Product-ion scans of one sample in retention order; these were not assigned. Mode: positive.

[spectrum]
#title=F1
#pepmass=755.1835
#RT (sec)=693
| Mass | Intensity |
| --- | --- |
| 117.0950 | 43 |
| 409.2684 | 41 |
| 424.2744 | 37 |
| 438.2906 | 41 |
| 447.2919 | 36 |
| 453.2956 | 37 |
| 467.3098 | 36 |
| 482.3163 | 46 |
| 496.3306 | 32 |
| 511.3355 | 44 |
| 540.3555 | 33 |
| 679.4617 | 37 |
| 737.5013 | 33 |
| 755.1832 | 999 |

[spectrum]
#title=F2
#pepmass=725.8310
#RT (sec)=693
| Mass | Intensity |
| --- | --- |
| 117.0953 | 68 |
| 389.2523 | 62 |
| 409.2685 | 99 |
| 438.2903 | 93 |
| 447.2943 | 87 |
| 467.3113 | 95 |
| 496.3293 | 85 |
| 505.3359 | 70 |
| 563.3770 | 68 |
| 679.4600 | 83 |
| 706.1506 | 218 |
| 706.4856 | 232 |
| 706.8199 | 151 |
| 725.8331 | 999 |

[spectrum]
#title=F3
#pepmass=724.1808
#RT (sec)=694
| Mass | Intensity |
| --- | --- |
| 117.0944 | 142 |
| 409.2700 | 150 |
| 438.2898 | 177 |
| 447.2946 | 146 |
| 467.3106 | 147 |
| 679.4608 | 152 |
| 706.1503 | 281 |
| 706.4845 | 285 |
| 706.8189 | 139 |
| 720.8268 | 787 |
| 721.1611 | 999 |
| 721.4955 | 782 |
| 721.8295 | 339 |
| 722.1653 | 142 |

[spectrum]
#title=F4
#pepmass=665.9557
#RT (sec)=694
| Mass | Intensity |
| --- | --- |
| 117.0955 | 427 |
| 175.1350 | 395 |
| 226.9527 | 365 |
| 233.1785 | 300 |
| 380.2470 | 319 |
| 403.2540 | 285 |
| 409.2673 | 330 |
| 446.2873 | 277 |
| 467.3040 | 292 |
| 663.4397 | 756 |
| 663.6940 | 999 |
| 663.9417 | 801 |
| 664.1945 | 405 |
| 665.9567 | 580 |

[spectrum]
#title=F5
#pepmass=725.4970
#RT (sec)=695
| Mass | Intensity |
| --- | --- |
| 389.2529 | 79 |
| 409.2698 | 84 |
| 438.2892 | 104 |
| 447.2946 | 94 |
| 467.3116 | 100 |
| 496.3306 | 85 |
| 525.3524 | 76 |
| 563.3773 | 74 |
| 621.4196 | 74 |
| 679.4594 | 85 |
| 706.1524 | 97 |
| 706.4855 | 113 |
| 706.8208 | 82 |
| 725.4981 | 999 |

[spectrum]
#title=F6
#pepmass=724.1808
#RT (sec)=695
| Mass | Intensity |
| --- | --- |
| 409.2684 | 266 |
| 438.2902 | 330 |
| 447.2938 | 328 |
| 467.3099 | 324 |
| 496.3323 | 338 |
| 505.3357 | 261 |
| 621.4182 | 302 |
| 679.4613 | 319 |
| 706.1503 | 309 |
| 706.4834 | 292 |
| 720.8281 | 668 |
| 721.1602 | 999 |
| 721.4959 | 635 |
| 721.8305 | 326 |

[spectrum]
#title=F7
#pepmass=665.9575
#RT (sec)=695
| Mass | Intensity |
| --- | --- |
| 117.0943 | 490 |
| 388.2473 | 396 |
| 389.2507 | 386 |
| 409.2702 | 401 |
| 438.2901 | 409 |
| 475.3093 | 399 |
| 482.3156 | 455 |
| 496.3329 | 437 |
| 554.3796 | 409 |
| 583.3934 | 417 |
| 663.4400 | 693 |
| 663.6964 | 999 |
| 663.9423 | 706 |
| 665.9536 | 914 |

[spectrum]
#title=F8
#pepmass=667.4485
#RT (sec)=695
| Mass | Intensity |
| --- | --- |
| 117.0949 | 64 |
| 133.0891 | 55 |
| 467.3120 | 75 |
| 475.3074 | 55 |
| 504.3317 | 65 |
| 511.3356 | 62 |
| 525.3527 | 64 |
| 526.3413 | 56 |
| 533.3467 | 55 |
| 555.3652 | 64 |
| 663.9477 | 81 |
| 664.1940 | 56 |
| 664.4464 | 62 |
| 667.4460 | 999 |

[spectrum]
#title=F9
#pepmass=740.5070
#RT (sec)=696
| Mass | Intensity |
| --- | --- |
| 117.0948 | 41 |
| 402.2610 | 37 |
| 409.2676 | 46 |
| 431.2795 | 41 |
| 433.2783 | 38 |
| 438.2891 | 41 |
| 447.2932 | 40 |
| 460.3024 | 48 |
| 467.3097 | 44 |
| 489.3228 | 46 |
| 496.3322 | 40 |
| 679.4578 | 39 |
| 737.5008 | 44 |
| 740.5074 | 999 |

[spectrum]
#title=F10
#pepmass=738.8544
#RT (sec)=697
| Mass | Intensity |
| --- | --- |
| 117.0944 | 908 |
| 175.1368 | 799 |
| 402.2617 | 813 |
| 431.2800 | 939 |
| 433.2776 | 817 |
| 438.2883 | 875 |
| 447.2932 | 999 |
| 460.3015 | 914 |
| 467.3078 | 817 |
| 489.3236 | 985 |
| 491.3185 | 789 |
| 505.3348 | 840 |
| 679.4591 | 830 |
| 723.4862 | 841 |

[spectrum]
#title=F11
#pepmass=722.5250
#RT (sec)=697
| Mass | Intensity |
| --- | --- |
| 117.0948 | 562 |
| 380.2481 | 582 |
| 389.2522 | 584 |
| 409.2679 | 810 |
| 438.2896 | 999 |
| 447.2928 | 867 |
| 467.3103 | 879 |
| 496.3295 | 823 |
| 505.3345 | 550 |
| 525.3515 | 612 |
| 563.3757 | 622 |
| 621.4184 | 737 |
| 679.4594 | 790 |
| 720.8268 | 693 |

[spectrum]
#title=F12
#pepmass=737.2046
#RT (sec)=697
| Mass | Intensity |
| --- | --- |
| 117.0946 | 838 |
| 389.2531 | 691 |
| 402.2608 | 836 |
| 409.2682 | 857 |
| 431.2813 | 861 |
| 438.2899 | 871 |
| 447.2930 | 685 |
| 460.3038 | 999 |
| 467.3101 | 769 |
| 489.3211 | 948 |
| 496.3319 | 713 |
| 518.3441 | 729 |
| 679.4594 | 723 |
| 723.4841 | 803 |

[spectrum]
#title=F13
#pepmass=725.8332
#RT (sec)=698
| Mass | Intensity |
| --- | --- |
| 117.0951 | 51 |
| 380.2483 | 51 |
| 389.2532 | 56 |
| 409.2694 | 79 |
| 438.2904 | 95 |
| 447.2938 | 65 |
| 467.3096 | 87 |
| 496.3315 | 73 |
| 505.3351 | 63 |
| 525.3521 | 56 |
| 563.3754 | 55 |
| 621.4188 | 52 |
| 679.4622 | 69 |
| 725.8337 | 999 |

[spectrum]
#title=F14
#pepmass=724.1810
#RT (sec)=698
| Mass | Intensity |
| --- | --- |
| 117.0947 | 616 |
| 380.2481 | 549 |
| 389.2522 | 659 |
| 409.2700 | 731 |
| 438.2893 | 926 |
| 447.2940 | 832 |
| 467.3100 | 999 |
| 496.3318 | 924 |
| 505.3352 | 748 |
| 525.3542 | 670 |
| 563.3765 | 701 |
| 621.4186 | 792 |
| 679.4621 | 946 |
| 721.1588 | 523 |

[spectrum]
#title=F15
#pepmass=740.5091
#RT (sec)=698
| Mass | Intensity |
| --- | --- |
| 117.0951 | 39 |
| 402.2619 | 37 |
| 409.2668 | 41 |
| 431.2812 | 44 |
| 433.2783 | 38 |
| 438.2916 | 46 |
| 447.2935 | 43 |
| 460.3019 | 46 |
| 467.3108 | 46 |
| 489.3238 | 45 |
| 496.3314 | 39 |
| 621.4216 | 37 |
| 737.5015 | 45 |
| 740.5090 | 999 |

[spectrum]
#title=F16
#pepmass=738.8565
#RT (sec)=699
| Mass | Intensity |
| --- | --- |
| 117.0951 | 999 |
| 175.1363 | 833 |
| 409.2686 | 741 |
| 431.2815 | 771 |
| 438.2905 | 905 |
| 447.2943 | 967 |
| 460.3025 | 941 |
| 467.3113 | 917 |
| 489.3233 | 888 |
| 496.3315 | 760 |
| 665.4450 | 748 |
| 679.4608 | 764 |
| 723.4857 | 832 |
| 736.7436 | 796 |

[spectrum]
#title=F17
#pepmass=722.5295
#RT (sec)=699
| Mass | Intensity |
| --- | --- |
| 117.0948 | 464 |
| 175.1363 | 490 |
| 380.2479 | 546 |
| 389.2527 | 599 |
| 409.2684 | 847 |
| 438.2899 | 999 |
| 447.2944 | 836 |
| 467.3106 | 812 |
| 496.3320 | 793 |
| 505.3362 | 631 |
| 525.3515 | 589 |
| 563.3764 | 602 |
| 621.4180 | 586 |
| 679.4610 | 706 |

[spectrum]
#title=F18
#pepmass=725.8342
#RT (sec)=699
| Mass | Intensity |
| --- | --- |
| 380.2489 | 50 |
| 389.2527 | 54 |
| 409.2702 | 68 |
| 438.2904 | 78 |
| 447.2946 | 68 |
| 467.3118 | 80 |
| 496.3323 | 65 |
| 505.3365 | 57 |
| 525.3518 | 51 |
| 554.3744 | 44 |
| 563.3785 | 53 |
| 621.4203 | 53 |
| 679.4620 | 67 |
| 725.8346 | 999 |

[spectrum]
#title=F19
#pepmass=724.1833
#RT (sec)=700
| Mass | Intensity |
| --- | --- |
| 117.0951 | 661 |
| 175.1373 | 543 |
| 380.2489 | 567 |
| 389.2538 | 714 |
| 409.2696 | 839 |
| 438.2913 | 995 |
| 447.2946 | 930 |
| 467.3118 | 999 |
| 496.3333 | 940 |
| 505.3356 | 840 |
| 525.3536 | 690 |
| 563.3763 | 759 |
| 621.4187 | 812 |
| 679.4618 | 940 |

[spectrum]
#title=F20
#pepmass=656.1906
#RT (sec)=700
| Mass | Intensity |
| --- | --- |
| 409.2661 | 45 |
| 424.2775 | 39 |
| 438.2929 | 48 |
| 446.2897 | 48 |
| 453.2915 | 36 |
| 460.3060 | 36 |
| 467.3144 | 35 |
| 468.2999 | 35 |
| 496.3325 | 63 |
| 504.3268 | 43 |
| 511.3380 | 44 |
| 548.3573 | 41 |
| 652.9353 | 43 |
| 656.1926 | 999 |

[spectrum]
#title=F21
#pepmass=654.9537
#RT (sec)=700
| Mass | Intensity |
| --- | --- |
| 175.1369 | 834 |
| 402.2614 | 624 |
| 409.2696 | 674 |
| 438.2923 | 729 |
| 453.2992 | 752 |
| 460.3026 | 637 |
| 482.3192 | 759 |
| 511.3354 | 812 |
| 540.3503 | 724 |
| 554.8792 | 654 |
| 651.4302 | 812 |
| 652.4413 | 999 |
| 652.6826 | 939 |
| 652.9385 | 957 |

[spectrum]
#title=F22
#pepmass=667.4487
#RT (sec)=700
| Mass | Intensity |
| --- | --- |
| 117.0950 | 101 |
| 175.1365 | 58 |
| 380.2501 | 65 |
| 409.2668 | 70 |
| 431.2812 | 61 |
| 438.2933 | 76 |
| 447.2908 | 57 |
| 467.3142 | 72 |
| 496.3326 | 112 |
| 518.3475 | 54 |
| 525.3541 | 90 |
| 554.3715 | 56 |
| 583.3925 | 60 |
| 667.4490 | 999 |

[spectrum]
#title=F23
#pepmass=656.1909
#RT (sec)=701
| Mass | Intensity |
| --- | --- |
| 133.0898 | 43 |
| 395.2529 | 44 |
| 424.2727 | 50 |
| 438.2919 | 52 |
| 453.3003 | 44 |
| 460.3026 | 37 |
| 482.3162 | 57 |
| 490.3164 | 40 |
| 496.3285 | 48 |
| 497.3203 | 39 |
| 504.3296 | 42 |
| 554.3735 | 49 |
| 652.6932 | 51 |
| 656.1917 | 999 |

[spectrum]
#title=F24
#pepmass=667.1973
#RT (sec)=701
| Mass | Intensity |
| --- | --- |
| 175.1381 | 48 |
| 226.9538 | 49 |
| 409.2711 | 57 |
| 438.2898 | 60 |
| 447.2919 | 65 |
| 467.3136 | 89 |
| 489.3222 | 56 |
| 496.3300 | 83 |
| 525.3525 | 62 |
| 554.3722 | 61 |
| 583.3934 | 47 |
| 584.3913 | 45 |
| 621.4135 | 48 |
| 667.1978 | 999 |

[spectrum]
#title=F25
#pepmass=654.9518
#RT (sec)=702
| Mass | Intensity |
| --- | --- |
| 117.0945 | 667 |
| 133.0913 | 667 |
| 395.2557 | 631 |
| 424.2706 | 721 |
| 438.2921 | 999 |
| 460.3066 | 927 |
| 468.3047 | 798 |
| 475.3045 | 711 |
| 496.3403 | 667 |
| 511.3397 | 636 |
| 554.3765 | 677 |
| 651.4320 | 631 |
| 652.4402 | 873 |
| 652.6905 | 723 |

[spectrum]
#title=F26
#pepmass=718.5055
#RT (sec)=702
| Mass | Intensity |
| --- | --- |
| 117.0950 | 899 |
| 175.1368 | 613 |
| 380.2480 | 515 |
| 389.2536 | 738 |
| 409.2687 | 800 |
| 438.2903 | 915 |
| 447.2951 | 999 |
| 467.3126 | 960 |
| 496.3317 | 754 |
| 505.3347 | 849 |
| 563.3771 | 741 |
| 621.4199 | 792 |
| 679.4623 | 835 |
| 714.9807 | 517 |

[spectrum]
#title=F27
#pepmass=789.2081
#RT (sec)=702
| Mass | Intensity |
| --- | --- |
| 117.0951 | 45 |
| 175.1373 | 34 |
| 417.2666 | 41 |
| 438.2899 | 33 |
| 446.2870 | 34 |
| 447.2942 | 34 |
| 467.3108 | 36 |
| 504.3273 | 44 |
| 505.3365 | 34 |
| 533.3494 | 35 |
| 562.3729 | 37 |
| 563.3788 | 36 |
| 740.5071 | 41 |
| 789.2079 | 999 |

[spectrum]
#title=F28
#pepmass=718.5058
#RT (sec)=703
| Mass | Intensity |
| --- | --- |
| 117.0951 | 858 |
| 175.1371 | 627 |
| 380.2492 | 574 |
| 389.2536 | 713 |
| 409.2694 | 838 |
| 438.2906 | 999 |
| 447.2950 | 972 |
| 467.3115 | 881 |
| 496.3319 | 751 |
| 505.3386 | 971 |
| 525.3535 | 608 |
| 563.3777 | 720 |
| 621.4179 | 679 |
| 679.4622 | 836 |

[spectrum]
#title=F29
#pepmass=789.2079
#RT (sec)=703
| Mass | Intensity |
| --- | --- |
| 117.0953 | 32 |
| 409.2705 | 35 |
| 438.2887 | 40 |
| 446.2891 | 38 |
| 447.2945 | 40 |
| 467.3141 | 40 |
| 475.3087 | 37 |
| 496.3325 | 33 |
| 504.3295 | 35 |
| 533.3497 | 33 |
| 562.3722 | 34 |
| 563.3747 | 32 |
| 740.5075 | 32 |
| 789.2085 | 999 |

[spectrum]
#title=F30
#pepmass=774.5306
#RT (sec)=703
| Mass | Intensity |
| --- | --- |
| 117.0950 | 53 |
| 409.2686 | 41 |
| 424.2765 | 45 |
| 438.2938 | 42 |
| 447.2966 | 45 |
| 453.2964 | 43 |
| 467.3116 | 46 |
| 482.3156 | 51 |
| 511.3363 | 45 |
| 540.3578 | 40 |
| 725.5004 | 90 |
| 725.8323 | 108 |
| 726.1689 | 65 |
| 774.5327 | 999 |

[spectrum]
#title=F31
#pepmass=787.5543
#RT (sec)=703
| Mass | Intensity |
| --- | --- |
| 117.0957 | 891 |
| 157.1265 | 658 |
| 175.1363 | 792 |
| 380.2491 | 646 |
| 417.2657 | 758 |
| 438.2903 | 750 |
| 446.2879 | 999 |
| 447.2925 | 830 |
| 467.3141 | 685 |
| 475.3047 | 657 |
| 504.3309 | 770 |
| 563.3755 | 704 |
| 621.4172 | 829 |
| 679.4559 | 696 |

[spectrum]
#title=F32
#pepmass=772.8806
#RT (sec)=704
| Mass | Intensity |
| --- | --- |
| 117.0960 | 423 |
| 175.1365 | 375 |
| 409.2708 | 363 |
| 424.2740 | 412 |
| 438.2931 | 414 |
| 453.2988 | 478 |
| 467.3074 | 428 |
| 482.3174 | 561 |
| 725.4989 | 817 |
| 725.8343 | 999 |
| 726.1706 | 651 |
| 769.5230 | 545 |
| 769.8614 | 538 |
| 770.2033 | 441 |

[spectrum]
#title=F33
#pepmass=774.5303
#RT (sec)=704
| Mass | Intensity |
| --- | --- |
| 117.0950 | 39 |
| 389.2529 | 35 |
| 395.2516 | 35 |
| 438.2917 | 40 |
| 453.2939 | 51 |
| 467.3111 | 64 |
| 482.3159 | 49 |
| 511.3350 | 38 |
| 540.3564 | 46 |
| 709.4695 | 42 |
| 725.5001 | 61 |
| 725.8313 | 91 |
| 726.1655 | 42 |
| 774.5319 | 999 |

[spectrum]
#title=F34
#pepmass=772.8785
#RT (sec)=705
| Mass | Intensity |
| --- | --- |
| 117.0946 | 419 |
| 175.1361 | 381 |
| 438.2897 | 467 |
| 453.2962 | 498 |
| 467.3109 | 547 |
| 505.3376 | 511 |
| 511.3362 | 393 |
| 540.3551 | 426 |
| 679.4562 | 419 |
| 725.5000 | 868 |
| 725.8343 | 999 |
| 726.1638 | 510 |
| 769.5262 | 389 |
| 769.8574 | 585 |

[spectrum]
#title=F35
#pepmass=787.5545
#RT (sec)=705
| Mass | Intensity |
| --- | --- |
| 117.0950 | 954 |
| 417.2666 | 772 |
| 438.2871 | 635 |
| 446.2860 | 631 |
| 447.2942 | 778 |
| 475.3076 | 999 |
| 504.3300 | 853 |
| 525.3516 | 685 |
| 533.3481 | 837 |
| 562.3710 | 681 |
| 621.4198 | 606 |
| 679.4624 | 655 |
| 737.5009 | 897 |
| 740.5106 | 628 |

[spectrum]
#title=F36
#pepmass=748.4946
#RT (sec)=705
| Mass | Intensity |
| --- | --- |
| 703.7246 | 26 |
| 725.4980 | 950 |
| 725.8323 | 999 |
| 726.1662 | 688 |
| 726.4993 | 296 |
| 726.8367 | 129 |
| 727.1706 | 52 |
| 744.5029 | 35 |
| 744.8430 | 296 |
| 745.1776 | 291 |
| 745.5113 | 237 |
| 745.8475 | 133 |
| 746.1793 | 42 |
| 746.5187 | 24 |

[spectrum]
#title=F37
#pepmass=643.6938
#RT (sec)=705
| Mass | Intensity |
| --- | --- |
| 380.2490 | 359 |
| 402.2606 | 333 |
| 409.2675 | 380 |
| 438.2913 | 423 |
| 489.3207 | 341 |
| 496.3279 | 453 |
| 525.8434 | 332 |
| 548.3615 | 343 |
| 554.3724 | 485 |
| 640.4109 | 823 |
| 640.9157 | 999 |
| 641.4246 | 759 |
| 641.6728 | 414 |
| 641.9323 | 476 |

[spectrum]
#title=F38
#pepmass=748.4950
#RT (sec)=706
| Mass | Intensity |
| --- | --- |
| 447.2935 | 24 |
| 725.4988 | 904 |
| 725.8331 | 999 |
| 726.1669 | 788 |
| 726.5014 | 397 |
| 726.8372 | 173 |
| 727.1715 | 65 |
| 744.4990 | 40 |
| 744.8427 | 322 |
| 745.1807 | 530 |
| 745.5144 | 337 |
| 745.8505 | 151 |
| 746.1796 | 95 |
| 746.5035 | 27 |

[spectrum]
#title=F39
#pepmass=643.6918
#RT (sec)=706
| Mass | Intensity |
| --- | --- |
| 117.0944 | 313 |
| 133.0900 | 306 |
| 425.2640 | 303 |
| 431.2837 | 306 |
| 438.2911 | 334 |
| 489.3170 | 292 |
| 525.3513 | 409 |
| 554.3754 | 275 |
| 570.3708 | 310 |
| 640.4056 | 629 |
| 640.9135 | 999 |
| 641.4133 | 427 |
| 641.6780 | 298 |
| 641.9301 | 475 |

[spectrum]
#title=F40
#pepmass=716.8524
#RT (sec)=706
| Mass | Intensity |
| --- | --- |
| 117.0947 | 458 |
| 175.1360 | 294 |
| 409.2680 | 422 |
| 438.2877 | 392 |
| 447.2948 | 451 |
| 467.3106 | 436 |
| 496.3315 | 313 |
| 505.3350 | 301 |
| 525.3514 | 289 |
| 621.4175 | 275 |
| 714.4769 | 661 |
| 714.7270 | 999 |
| 714.9768 | 732 |
| 715.2273 | 462 |

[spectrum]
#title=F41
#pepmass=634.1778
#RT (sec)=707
| Mass | Intensity |
| --- | --- |
| 117.0951 | 34 |
| 158.9680 | 57 |
| 226.9541 | 186 |
| 431.2744 | 33 |
| 438.2945 | 40 |
| 453.2902 | 34 |
| 519.3314 | 33 |
| 547.3600 | 30 |
| 630.6696 | 58 |
| 630.9214 | 36 |
| 631.1750 | 46 |
| 631.4073 | 101 |
| 632.4121 | 38 |
| 634.1781 | 999 |

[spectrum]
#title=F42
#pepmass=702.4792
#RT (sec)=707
| Mass | Intensity |
| --- | --- |
| 117.0951 | 858 |
| 175.1375 | 657 |
| 226.9551 | 879 |
| 438.2890 | 794 |
| 438.7893 | 671 |
| 447.2937 | 755 |
| 496.8370 | 657 |
| 679.4664 | 696 |
| 698.9526 | 734 |
| 699.4623 | 852 |
| 699.9620 | 875 |
| 700.2175 | 999 |
| 700.4744 | 940 |
| 702.4773 | 920 |

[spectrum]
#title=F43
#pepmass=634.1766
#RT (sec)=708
| Mass | Intensity |
| --- | --- |
| 158.9678 | 29 |
| 175.1353 | 32 |
| 226.9555 | 93 |
| 438.2858 | 40 |
| 453.2981 | 31 |
| 467.3113 | 43 |
| 496.3308 | 34 |
| 511.3391 | 31 |
| 519.3316 | 31 |
| 630.6756 | 52 |
| 631.1765 | 31 |
| 631.4078 | 103 |
| 632.4069 | 50 |
| 634.1788 | 999 |

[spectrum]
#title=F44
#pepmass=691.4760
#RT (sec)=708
| Mass | Intensity |
| --- | --- |
| 438.2900 | 223 |
| 447.2969 | 204 |
| 496.3345 | 260 |
| 533.3525 | 221 |
| 554.3744 | 212 |
| 562.3663 | 238 |
| 583.3939 | 238 |
| 621.4122 | 210 |
| 688.9618 | 769 |
| 689.2079 | 999 |
| 689.4576 | 757 |
| 689.7101 | 421 |
| 689.9691 | 206 |
| 691.4728 | 377 |

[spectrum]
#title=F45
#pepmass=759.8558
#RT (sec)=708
| Mass | Intensity |
| --- | --- |
| 117.0939 | 45 |
| 175.1374 | 44 |
| 409.2715 | 45 |
| 431.2809 | 60 |
| 438.2916 | 54 |
| 460.3032 | 48 |
| 467.3092 | 50 |
| 489.3224 | 57 |
| 518.3443 | 41 |
| 621.4184 | 41 |
| 740.1729 | 81 |
| 740.5071 | 64 |
| 740.8419 | 57 |
| 759.8566 | 999 |

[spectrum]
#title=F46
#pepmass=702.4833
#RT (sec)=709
| Mass | Intensity |
| --- | --- |
| 87.0466 | 359 |
| 117.0956 | 476 |
| 175.1354 | 573 |
| 226.9548 | 999 |
| 438.2940 | 373 |
| 447.2947 | 663 |
| 467.3087 | 456 |
| 612.4214 | 492 |
| 679.4567 | 415 |
| 699.4637 | 436 |
| 699.9724 | 450 |
| 700.2172 | 701 |
| 700.4662 | 487 |
| 702.4811 | 554 |

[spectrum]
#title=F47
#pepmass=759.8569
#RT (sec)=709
| Mass | Intensity |
| --- | --- |
| 117.0947 | 55 |
| 175.1370 | 40 |
| 380.2483 | 39 |
| 402.2632 | 48 |
| 409.2675 | 41 |
| 431.2827 | 42 |
| 438.2921 | 50 |
| 460.3049 | 60 |
| 467.3104 | 56 |
| 489.3223 | 58 |
| 518.3438 | 42 |
| 740.1744 | 45 |
| 740.5129 | 54 |
| 759.8575 | 999 |

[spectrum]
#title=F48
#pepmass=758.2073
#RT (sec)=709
| Mass | Intensity |
| --- | --- |
| 117.0955 | 458 |
| 175.1372 | 486 |
| 402.2601 | 504 |
| 409.2686 | 454 |
| 431.2816 | 580 |
| 447.2952 | 462 |
| 467.3097 | 591 |
| 489.3242 | 528 |
| 491.3201 | 452 |
| 496.3314 | 458 |
| 518.3445 | 482 |
| 754.8540 | 672 |
| 755.1862 | 999 |
| 755.5175 | 867 |

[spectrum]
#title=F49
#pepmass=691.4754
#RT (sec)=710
| Mass | Intensity |
| --- | --- |
| 99.0833 | 396 |
| 117.0958 | 358 |
| 175.1378 | 372 |
| 409.2730 | 309 |
| 439.2863 | 287 |
| 467.3089 | 351 |
| 468.2986 | 282 |
| 496.3322 | 302 |
| 584.3901 | 335 |
| 642.4261 | 306 |
| 688.9561 | 401 |
| 689.2086 | 467 |
| 689.4529 | 999 |
| 689.7069 | 302 |

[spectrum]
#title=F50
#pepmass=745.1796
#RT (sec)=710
| Mass | Intensity |
| --- | --- |
| 409.2699 | 90 |
| 438.2899 | 97 |
| 447.2945 | 82 |
| 467.3113 | 86 |
| 496.3324 | 68 |
| 525.3538 | 71 |
| 679.4618 | 72 |
| 725.5020 | 463 |
| 725.8338 | 513 |
| 726.1679 | 335 |
| 726.5018 | 127 |
| 737.4974 | 64 |
| 741.5126 | 88 |
| 745.1814 | 999 |

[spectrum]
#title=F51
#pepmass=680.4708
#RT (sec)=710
| Mass | Intensity |
| --- | --- |
| 117.0968 | 144 |
| 410.2635 | 144 |
| 446.2907 | 139 |
| 496.3283 | 132 |
| 519.3353 | 132 |
| 526.3479 | 142 |
| 666.9532 | 132 |
| 677.4108 | 595 |
| 677.9550 | 665 |
| 678.2051 | 999 |
| 678.4541 | 804 |
| 678.7038 | 405 |
| 678.9618 | 158 |
| 680.4707 | 197 |

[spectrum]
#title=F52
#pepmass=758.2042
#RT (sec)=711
| Mass | Intensity |
| --- | --- |
| 117.0955 | 932 |
| 175.1382 | 841 |
| 389.2518 | 704 |
| 431.2830 | 844 |
| 438.2882 | 999 |
| 447.2950 | 804 |
| 460.3046 | 765 |
| 467.3113 | 992 |
| 489.3217 | 814 |
| 496.3308 | 813 |
| 505.3370 | 809 |
| 518.3414 | 725 |
| 737.5012 | 748 |
| 755.1841 | 848 |

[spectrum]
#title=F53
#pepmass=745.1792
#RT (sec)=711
| Mass | Intensity |
| --- | --- |
| 409.2697 | 87 |
| 438.2918 | 85 |
| 447.2959 | 78 |
| 467.3110 | 108 |
| 496.3319 | 85 |
| 525.3523 | 72 |
| 621.4184 | 66 |
| 725.4991 | 309 |
| 725.8329 | 355 |
| 726.1672 | 215 |
| 726.5009 | 78 |
| 737.5024 | 62 |
| 741.5106 | 70 |
| 745.1810 | 999 |

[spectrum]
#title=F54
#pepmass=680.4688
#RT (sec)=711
| Mass | Intensity |
| --- | --- |
| 117.0946 | 245 |
| 467.3126 | 172 |
| 468.3063 | 170 |
| 496.3343 | 165 |
| 533.3570 | 175 |
| 598.9021 | 168 |
| 613.4056 | 165 |
| 677.4098 | 856 |
| 677.9498 | 539 |
| 678.2038 | 972 |
| 678.4487 | 999 |
| 678.7014 | 333 |
| 678.9539 | 227 |
| 680.4708 | 470 |

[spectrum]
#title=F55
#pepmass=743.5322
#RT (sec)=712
| Mass | Intensity |
| --- | --- |
| 409.2681 | 111 |
| 438.2892 | 119 |
| 447.2939 | 103 |
| 467.3120 | 139 |
| 496.3311 | 107 |
| 679.4606 | 113 |
| 725.4979 | 297 |
| 725.8332 | 315 |
| 726.1684 | 149 |
| 737.5060 | 135 |
| 740.1735 | 622 |
| 740.5078 | 999 |
| 740.8432 | 660 |
| 741.1782 | 266 |

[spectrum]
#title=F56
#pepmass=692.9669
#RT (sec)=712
| Mass | Intensity |
| --- | --- |
| 99.0840 | 80 |
| 117.0944 | 97 |
| 133.0895 | 102 |
| 438.2905 | 130 |
| 467.3084 | 90 |
| 468.3097 | 73 |
| 490.3185 | 79 |
| 496.3344 | 77 |
| 525.3522 | 85 |
| 583.3942 | 76 |
| 584.3871 | 76 |
| 681.4495 | 78 |
| 691.4648 | 179 |
| 692.9642 | 999 |

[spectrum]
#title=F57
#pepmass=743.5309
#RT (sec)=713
| Mass | Intensity |
| --- | --- |
| 409.2702 | 155 |
| 438.2909 | 193 |
| 447.2943 | 161 |
| 467.3122 | 218 |
| 496.3326 | 205 |
| 525.3524 | 159 |
| 679.4642 | 156 |
| 725.4998 | 339 |
| 725.8341 | 338 |
| 726.1674 | 160 |
| 740.1768 | 642 |
| 740.5104 | 999 |
| 740.8445 | 604 |
| 741.1807 | 342 |

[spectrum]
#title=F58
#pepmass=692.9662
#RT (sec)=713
| Mass | Intensity |
| --- | --- |
| 175.1359 | 109 |
| 380.2482 | 75 |
| 409.2728 | 75 |
| 417.2664 | 65 |
| 431.2884 | 60 |
| 447.2970 | 66 |
| 467.3122 | 63 |
| 496.3375 | 90 |
| 525.3533 | 63 |
| 526.3459 | 66 |
| 554.3722 | 70 |
| 583.3945 | 79 |
| 690.4626 | 58 |
| 692.9687 | 999 |

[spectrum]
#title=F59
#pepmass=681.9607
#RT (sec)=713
| Mass | Intensity |
| --- | --- |
| 99.0854 | 47 |
| 117.0954 | 84 |
| 417.2616 | 50 |
| 424.2716 | 48 |
| 454.2882 | 46 |
| 468.3054 | 59 |
| 475.3094 | 48 |
| 511.3324 | 46 |
| 562.3787 | 48 |
| 678.4506 | 75 |
| 678.7029 | 59 |
| 678.9575 | 46 |
| 679.4650 | 86 |
| 681.9607 | 999 |

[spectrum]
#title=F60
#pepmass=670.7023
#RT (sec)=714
| Mass | Intensity |
| --- | --- |
| 133.0905 | 50 |
| 417.2669 | 61 |
| 439.2834 | 59 |
| 497.3256 | 69 |
| 504.3280 | 55 |
| 555.3636 | 54 |
| 562.3663 | 56 |
| 656.4403 | 57 |
| 666.9495 | 76 |
| 667.2004 | 360 |
| 667.4485 | 346 |
| 667.6995 | 207 |
| 667.9452 | 56 |
| 670.7030 | 999 |

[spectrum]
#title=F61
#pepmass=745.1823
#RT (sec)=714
| Mass | Intensity |
| --- | --- |
| 117.0950 | 56 |
| 409.2704 | 75 |
| 438.2908 | 93 |
| 447.2958 | 74 |
| 467.3125 | 94 |
| 496.3322 | 72 |
| 505.3378 | 55 |
| 525.3535 | 63 |
| 679.4611 | 56 |
| 725.5031 | 83 |
| 725.8361 | 91 |
| 726.1719 | 56 |
| 737.5040 | 62 |
| 745.1832 | 999 |

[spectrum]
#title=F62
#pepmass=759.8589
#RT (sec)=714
| Mass | Intensity |
| --- | --- |
| 117.0950 | 32 |
| 402.2645 | 34 |
| 409.2692 | 39 |
| 431.2840 | 35 |
| 438.2934 | 44 |
| 460.3052 | 53 |
| 467.3123 | 42 |
| 489.3242 | 48 |
| 496.3355 | 32 |
| 518.3462 | 34 |
| 525.3539 | 34 |
| 679.4641 | 36 |
| 737.5065 | 34 |
| 759.8591 | 999 |

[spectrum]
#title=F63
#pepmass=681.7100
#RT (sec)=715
| Mass | Intensity |
| --- | --- |
| 117.0954 | 56 |
| 389.2511 | 41 |
| 409.2691 | 38 |
| 438.2910 | 42 |
| 438.7917 | 39 |
| 475.3058 | 45 |
| 504.3281 | 41 |
| 525.3541 | 43 |
| 583.3926 | 44 |
| 678.2083 | 61 |
| 678.4446 | 47 |
| 678.9642 | 39 |
| 679.4529 | 56 |
| 681.7101 | 999 |

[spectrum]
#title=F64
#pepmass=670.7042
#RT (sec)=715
| Mass | Intensity |
| --- | --- |
| 157.1270 | 48 |
| 417.2661 | 42 |
| 460.3022 | 41 |
| 475.3144 | 41 |
| 511.3320 | 49 |
| 533.3538 | 49 |
| 540.3577 | 54 |
| 562.3707 | 45 |
| 591.8889 | 43 |
| 667.1981 | 169 |
| 667.4479 | 175 |
| 667.7009 | 142 |
| 667.9489 | 68 |
| 670.7039 | 999 |

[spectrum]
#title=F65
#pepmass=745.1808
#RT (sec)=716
| Mass | Intensity |
| --- | --- |
| 389.2530 | 57 |
| 409.2700 | 72 |
| 438.2899 | 85 |
| 447.2924 | 59 |
| 467.3108 | 89 |
| 496.3316 | 81 |
| 505.3363 | 54 |
| 525.3525 | 75 |
| 563.3774 | 47 |
| 621.4178 | 53 |
| 679.4603 | 56 |
| 725.8336 | 50 |
| 737.5007 | 69 |
| 745.1811 | 999 |

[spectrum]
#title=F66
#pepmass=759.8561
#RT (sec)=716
| Mass | Intensity |
| --- | --- |
| 117.0950 | 34 |
| 175.1363 | 32 |
| 402.2637 | 42 |
| 409.2706 | 46 |
| 431.2823 | 43 |
| 438.2892 | 39 |
| 460.3026 | 45 |
| 467.3106 | 46 |
| 489.3234 | 46 |
| 496.3333 | 36 |
| 518.3434 | 39 |
| 525.3535 | 36 |
| 737.5025 | 31 |
| 759.8563 | 999 |

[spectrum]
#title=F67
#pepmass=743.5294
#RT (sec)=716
| Mass | Intensity |
| --- | --- |
| 380.2497 | 489 |
| 389.2522 | 552 |
| 409.2692 | 656 |
| 438.2907 | 944 |
| 447.2939 | 704 |
| 467.3115 | 860 |
| 496.3319 | 893 |
| 505.3355 | 539 |
| 525.3512 | 601 |
| 563.3754 | 515 |
| 621.4188 | 622 |
| 679.4595 | 680 |
| 737.5008 | 802 |
| 740.5021 | 999 |

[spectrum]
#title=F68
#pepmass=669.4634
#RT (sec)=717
| Mass | Intensity |
| --- | --- |
| 226.9524 | 275 |
| 446.2841 | 222 |
| 468.3043 | 183 |
| 490.3177 | 181 |
| 665.9507 | 345 |
| 666.2066 | 691 |
| 666.4626 | 624 |
| 666.7051 | 451 |
| 666.9495 | 619 |
| 667.1987 | 999 |
| 667.4462 | 821 |
| 667.7013 | 451 |
| 667.7892 | 157 |
| 667.9535 | 168 |

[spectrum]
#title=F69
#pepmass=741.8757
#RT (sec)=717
| Mass | Intensity |
| --- | --- |
| 380.2477 | 496 |
| 389.2524 | 594 |
| 409.2688 | 812 |
| 438.2897 | 865 |
| 447.2950 | 719 |
| 467.3117 | 999 |
| 467.8130 | 514 |
| 496.3321 | 899 |
| 505.3351 | 591 |
| 525.3525 | 696 |
| 554.3735 | 549 |
| 621.4177 | 643 |
| 679.4601 | 633 |
| 737.5008 | 758 |

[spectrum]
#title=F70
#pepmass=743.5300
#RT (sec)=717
| Mass | Intensity |
| --- | --- |
| 175.1362 | 541 |
| 389.2540 | 604 |
| 409.2697 | 856 |
| 438.2917 | 999 |
| 447.2951 | 832 |
| 467.3097 | 980 |
| 496.3316 | 926 |
| 505.3351 | 651 |
| 525.3526 | 730 |
| 563.3773 | 668 |
| 621.4190 | 608 |
| 679.4601 | 659 |
| 737.5008 | 788 |
| 740.5056 | 627 |

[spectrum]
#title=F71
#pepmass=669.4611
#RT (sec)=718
| Mass | Intensity |
| --- | --- |
| 117.0959 | 329 |
| 226.9552 | 356 |
| 424.2737 | 283 |
| 475.3060 | 292 |
| 525.3452 | 283 |
| 562.3743 | 301 |
| 665.9600 | 574 |
| 666.2072 | 999 |
| 666.4625 | 743 |
| 666.7084 | 489 |
| 666.9517 | 729 |
| 667.1944 | 843 |
| 667.4510 | 901 |
| 667.6967 | 303 |

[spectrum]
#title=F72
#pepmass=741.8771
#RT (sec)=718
| Mass | Intensity |
| --- | --- |
| 117.0951 | 603 |
| 175.1369 | 553 |
| 380.2485 | 620 |
| 389.2517 | 549 |
| 409.2678 | 776 |
| 438.2886 | 986 |
| 447.2927 | 730 |
| 467.3113 | 999 |
| 496.3305 | 857 |
| 505.3358 | 531 |
| 525.3527 | 799 |
| 554.3734 | 556 |
| 679.4615 | 666 |
| 737.5025 | 732 |

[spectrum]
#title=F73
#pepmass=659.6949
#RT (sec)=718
| Mass | Intensity |
| --- | --- |
| 117.0944 | 77 |
| 409.2642 | 51 |
| 424.2760 | 53 |
| 446.2844 | 67 |
| 540.3549 | 46 |
| 569.3753 | 46 |
| 645.4362 | 51 |
| 655.9395 | 72 |
| 656.1890 | 247 |
| 656.4430 | 236 |
| 656.6930 | 219 |
| 656.9398 | 81 |
| 657.1889 | 49 |
| 659.6956 | 999 |

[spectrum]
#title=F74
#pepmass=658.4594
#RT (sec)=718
| Mass | Intensity |
| --- | --- |
| 117.0950 | 95 |
| 381.2351 | 128 |
| 395.2576 | 148 |
| 409.2663 | 106 |
| 446.2852 | 94 |
| 496.3307 | 94 |
| 504.3209 | 104 |
| 525.3537 | 114 |
| 598.3953 | 101 |
| 655.9396 | 605 |
| 656.1912 | 999 |
| 656.4401 | 859 |
| 656.6901 | 392 |
| 656.9446 | 238 |

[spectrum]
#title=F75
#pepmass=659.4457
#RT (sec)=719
| Mass | Intensity |
| --- | --- |
| 175.1365 | 55 |
| 395.2529 | 60 |
| 410.2592 | 53 |
| 417.2693 | 52 |
| 424.2791 | 44 |
| 511.3412 | 61 |
| 641.4326 | 46 |
| 645.1854 | 51 |
| 655.9402 | 138 |
| 656.1918 | 163 |
| 656.4442 | 193 |
| 656.6901 | 170 |
| 656.9391 | 101 |
| 659.4456 | 999 |

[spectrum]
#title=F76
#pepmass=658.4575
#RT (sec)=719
| Mass | Intensity |
| --- | --- |
| 87.0490 | 128 |
| 453.2950 | 146 |
| 460.3029 | 156 |
| 467.3071 | 163 |
| 489.3233 | 130 |
| 496.3270 | 185 |
| 511.3401 | 136 |
| 540.3604 | 178 |
| 627.4216 | 136 |
| 655.9398 | 751 |
| 656.1902 | 999 |
| 656.4431 | 817 |
| 656.6928 | 356 |
| 656.9420 | 294 |

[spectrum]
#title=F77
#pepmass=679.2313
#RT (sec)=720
| Mass | Intensity |
| --- | --- |
| 117.0950 | 222 |
| 175.1372 | 222 |
| 380.2498 | 221 |
| 380.7500 | 197 |
| 409.2678 | 240 |
| 438.2886 | 380 |
| 475.3033 | 211 |
| 496.3312 | 288 |
| 496.8354 | 255 |
| 525.3549 | 304 |
| 659.4471 | 198 |
| 659.6997 | 374 |
| 659.9498 | 285 |
| 677.4089 | 999 |

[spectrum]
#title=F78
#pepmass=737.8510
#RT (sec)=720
| Mass | Intensity |
| --- | --- |
| 117.0951 | 976 |
| 175.1373 | 637 |
| 380.2477 | 491 |
| 389.2523 | 625 |
| 409.2704 | 683 |
| 438.2899 | 893 |
| 447.2941 | 806 |
| 467.3114 | 999 |
| 496.3326 | 718 |
| 505.3370 | 656 |
| 525.3552 | 575 |
| 563.3771 | 571 |
| 621.4203 | 609 |
| 679.4617 | 683 |

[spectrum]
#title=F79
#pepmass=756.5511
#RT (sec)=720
| Mass | Intensity |
| --- | --- |
| 117.0952 | 696 |
| 409.2713 | 658 |
| 431.2802 | 806 |
| 438.2897 | 704 |
| 447.2943 | 677 |
| 460.3021 | 999 |
| 467.3100 | 995 |
| 489.3233 | 759 |
| 496.3325 | 699 |
| 518.3449 | 956 |
| 525.3528 | 682 |
| 547.3632 | 714 |
| 679.4620 | 683 |
| 737.5040 | 727 |

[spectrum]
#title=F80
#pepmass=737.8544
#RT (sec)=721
| Mass | Intensity |
| --- | --- |
| 117.0948 | 944 |
| 175.1356 | 539 |
| 389.2530 | 767 |
| 409.2692 | 789 |
| 438.2904 | 999 |
| 447.2936 | 942 |
| 467.3115 | 864 |
| 496.3331 | 850 |
| 505.3362 | 915 |
| 525.3535 | 725 |
| 554.3731 | 546 |
| 563.3759 | 720 |
| 621.4185 | 579 |
| 679.4596 | 826 |

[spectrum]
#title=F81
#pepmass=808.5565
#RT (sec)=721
| Mass | Intensity |
| --- | --- |
| 117.0942 | 37 |
| 157.1262 | 35 |
| 175.1356 | 38 |
| 438.2908 | 39 |
| 446.2831 | 45 |
| 447.2947 | 47 |
| 467.3156 | 32 |
| 475.3090 | 40 |
| 504.3265 | 40 |
| 533.3529 | 37 |
| 745.1841 | 38 |
| 759.5219 | 47 |
| 759.8552 | 53 |
| 808.5548 | 999 |

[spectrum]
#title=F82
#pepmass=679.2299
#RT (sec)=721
| Mass | Intensity |
| --- | --- |
| 117.0942 | 238 |
| 409.2697 | 349 |
| 438.2893 | 393 |
| 447.2949 | 261 |
| 467.3107 | 373 |
| 496.3274 | 314 |
| 505.3367 | 243 |
| 525.3556 | 248 |
| 525.8560 | 277 |
| 659.4439 | 389 |
| 659.6921 | 518 |
| 659.9435 | 340 |
| 660.1893 | 247 |
| 677.4054 | 999 |

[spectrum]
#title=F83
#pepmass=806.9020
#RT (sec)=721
| Mass | Intensity |
| --- | --- |
| 157.1259 | 825 |
| 175.1369 | 960 |
| 409.2651 | 617 |
| 417.2669 | 705 |
| 467.3125 | 771 |
| 475.3078 | 759 |
| 496.3312 | 601 |
| 505.3339 | 630 |
| 562.3704 | 604 |
| 563.3715 | 658 |
| 737.5027 | 723 |
| 753.4916 | 606 |
| 759.5214 | 770 |
| 759.8586 | 999 |

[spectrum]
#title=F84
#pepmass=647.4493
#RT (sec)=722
| Mass | Intensity |
| --- | --- |
| 438.2825 | 69 |
| 447.2971 | 79 |
| 467.3111 | 77 |
| 489.3226 | 65 |
| 496.8326 | 84 |
| 547.3670 | 67 |
| 554.3711 | 77 |
| 576.3883 | 73 |
| 644.9315 | 490 |
| 645.1827 | 999 |
| 645.4342 | 741 |
| 645.5108 | 67 |
| 645.6837 | 273 |
| 645.9377 | 260 |

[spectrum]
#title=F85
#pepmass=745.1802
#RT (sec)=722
| Mass | Intensity |
| --- | --- |
| 380.2485 | 47 |
| 389.2534 | 45 |
| 409.2694 | 70 |
| 438.2903 | 78 |
| 447.2946 | 60 |
| 467.3107 | 84 |
| 496.3321 | 72 |
| 505.3342 | 48 |
| 525.3527 | 56 |
| 554.3729 | 48 |
| 621.4189 | 50 |
| 679.4604 | 59 |
| 737.5021 | 65 |
| 745.1802 | 999 |

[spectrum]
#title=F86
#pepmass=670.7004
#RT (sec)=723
| Mass | Intensity |
| --- | --- |
| 117.0951 | 36 |
| 175.1365 | 39 |
| 424.2743 | 35 |
| 438.2902 | 44 |
| 447.2853 | 36 |
| 467.3136 | 49 |
| 467.8104 | 36 |
| 505.3318 | 36 |
| 518.3470 | 37 |
| 525.3499 | 34 |
| 554.3754 | 32 |
| 621.4167 | 36 |
| 667.4370 | 31 |
| 670.6990 | 999 |

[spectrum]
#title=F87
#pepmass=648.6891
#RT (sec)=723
| Mass | Intensity |
| --- | --- |
| 147.1070 | 50 |
| 175.1377 | 73 |
| 424.2722 | 61 |
| 438.2920 | 53 |
| 496.3417 | 79 |
| 504.3285 | 75 |
| 554.3731 | 59 |
| 562.3657 | 63 |
| 645.1884 | 142 |
| 645.4316 | 337 |
| 645.6850 | 171 |
| 646.4307 | 127 |
| 646.9300 | 92 |
| 648.6879 | 999 |

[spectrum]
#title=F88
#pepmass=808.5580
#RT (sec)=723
| Mass | Intensity |
| --- | --- |
| 117.0950 | 48 |
| 157.1259 | 48 |
| 409.2710 | 47 |
| 446.2861 | 48 |
| 467.3119 | 43 |
| 475.3081 | 53 |
| 504.3289 | 46 |
| 505.3366 | 42 |
| 533.3507 | 46 |
| 533.8515 | 37 |
| 759.5200 | 43 |
| 759.8518 | 49 |
| 795.5452 | 51 |
| 808.5541 | 999 |

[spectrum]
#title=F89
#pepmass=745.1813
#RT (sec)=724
| Mass | Intensity |
| --- | --- |
| 380.2480 | 47 |
| 389.2530 | 49 |
| 409.2692 | 77 |
| 438.2897 | 84 |
| 447.2939 | 61 |
| 467.3109 | 89 |
| 496.3321 | 78 |
| 505.3357 | 46 |
| 525.3533 | 68 |
| 554.3738 | 49 |
| 621.4185 | 47 |
| 679.4609 | 57 |
| 737.5030 | 69 |
| 745.1815 | 999 |

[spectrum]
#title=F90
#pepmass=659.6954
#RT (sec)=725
| Mass | Intensity |
| --- | --- |
| 409.2715 | 35 |
| 424.2726 | 47 |
| 438.2879 | 43 |
| 439.2829 | 41 |
| 453.2967 | 37 |
| 467.3126 | 38 |
| 475.3077 | 35 |
| 496.3379 | 51 |
| 496.8346 | 33 |
| 525.3521 | 33 |
| 540.3586 | 33 |
| 541.3491 | 39 |
| 656.4376 | 49 |
| 659.6960 | 999 |

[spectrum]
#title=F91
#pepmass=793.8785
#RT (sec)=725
| Mass | Intensity |
| --- | --- |
| 117.0952 | 62 |
| 389.2525 | 44 |
| 438.2908 | 60 |
| 453.2961 | 54 |
| 467.3121 | 49 |
| 496.3352 | 54 |
| 511.3372 | 54 |
| 525.3547 | 45 |
| 540.3583 | 47 |
| 744.8468 | 135 |
| 745.1814 | 148 |
| 745.5161 | 98 |
| 745.8510 | 45 |
| 793.8804 | 999 |

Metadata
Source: Mus musculus
Instrument: impact
Time: day 21 post-infection
Treatment: Trypanosoma cruzi infection (CL+Luc)
Infection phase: post
Material: feces
Method: LC-MS C18 positive ESI, maXis Impact
Health: Chagas disease (infected)
Latitude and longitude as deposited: 32.84 N, 117.26 W
Extract: 50% methanol
Tags: Chagas, fecal, Trypanosoma cruzi
Repository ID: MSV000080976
